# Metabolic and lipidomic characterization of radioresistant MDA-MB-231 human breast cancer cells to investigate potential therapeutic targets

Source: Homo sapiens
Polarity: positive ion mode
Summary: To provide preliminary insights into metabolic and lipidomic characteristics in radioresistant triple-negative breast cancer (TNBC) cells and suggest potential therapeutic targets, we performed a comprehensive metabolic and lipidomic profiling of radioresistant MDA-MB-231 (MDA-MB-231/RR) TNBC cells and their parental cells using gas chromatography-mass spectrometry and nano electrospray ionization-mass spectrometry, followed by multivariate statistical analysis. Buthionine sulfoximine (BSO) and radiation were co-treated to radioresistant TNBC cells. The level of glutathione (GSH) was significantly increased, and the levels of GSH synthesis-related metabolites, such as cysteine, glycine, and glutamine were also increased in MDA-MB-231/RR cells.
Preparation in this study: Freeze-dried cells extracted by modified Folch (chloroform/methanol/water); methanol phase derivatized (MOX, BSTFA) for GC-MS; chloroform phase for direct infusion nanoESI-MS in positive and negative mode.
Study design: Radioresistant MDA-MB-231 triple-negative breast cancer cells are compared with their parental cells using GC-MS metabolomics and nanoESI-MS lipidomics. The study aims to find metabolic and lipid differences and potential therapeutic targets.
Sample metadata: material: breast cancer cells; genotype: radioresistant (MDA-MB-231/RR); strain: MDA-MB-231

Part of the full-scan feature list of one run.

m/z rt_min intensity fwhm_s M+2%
590.9 1.82 2.0e4 5 -
944.1 1.82 1.8e4 2 -
705.5 1.82 1.7e4 5 -
508.6 1.83 3.1e4 6 -
744.4 1.83 2.4e4 3 -
748.5 1.83 2.3e4 8 -
612.3 1.83 2.3e4 8 -
748.2 1.83 2.1e4 1 -
1041.9 1.83 2.0e4 14 -
791.5 1.83 1.9e4 3 -
1041.1 1.83 1.8e4 1 -
1040.1 1.83 1.7e4 2 -
592.0 1.83 2.0e4 2 -
522.8 1.83 1.9e4 1 -
640.6 1.83 1.7e4 2 -
985.5 1.83 3.1e4 6 -
721.4 1.83 2.5e4 6 -
532.4 1.83 2.2e4 1 -
791.0 1.83 1.8e4 2 -
784.6 1.83 3.3e4 7 -
718.5 1.83 2.4e4 9 -
622.9 1.83 2.0e4 13 -
642.1 1.83 2.0e4 7 -
614.0 1.83 1.9e4 2 -
754.4 1.83 1.9e4 5 -
778.2 1.83 2.8e4 1 -
766.3 1.83 2.4e4 5 -
1037.4 1.83 2.2e4 11 -
586.0 1.83 1.9e4 1 -
730.5 1.83 1.8e4 2 -
813.9 1.83 1.8e4 2 -
764.3 1.83 1.8e4 1 -
944.6 1.83 1.7e4 1 -
910.3 1.83 1.7e4 1 -
627.3 1.84 2.6e4 4 -
825.0 1.84 2.5e4 5 -
834.5 1.84 2.3e4 5 -
772.5 1.84 2.2e4 3 -
632.7 1.84 1.9e4 5 -
775.8 1.84 1.9e4 5 -
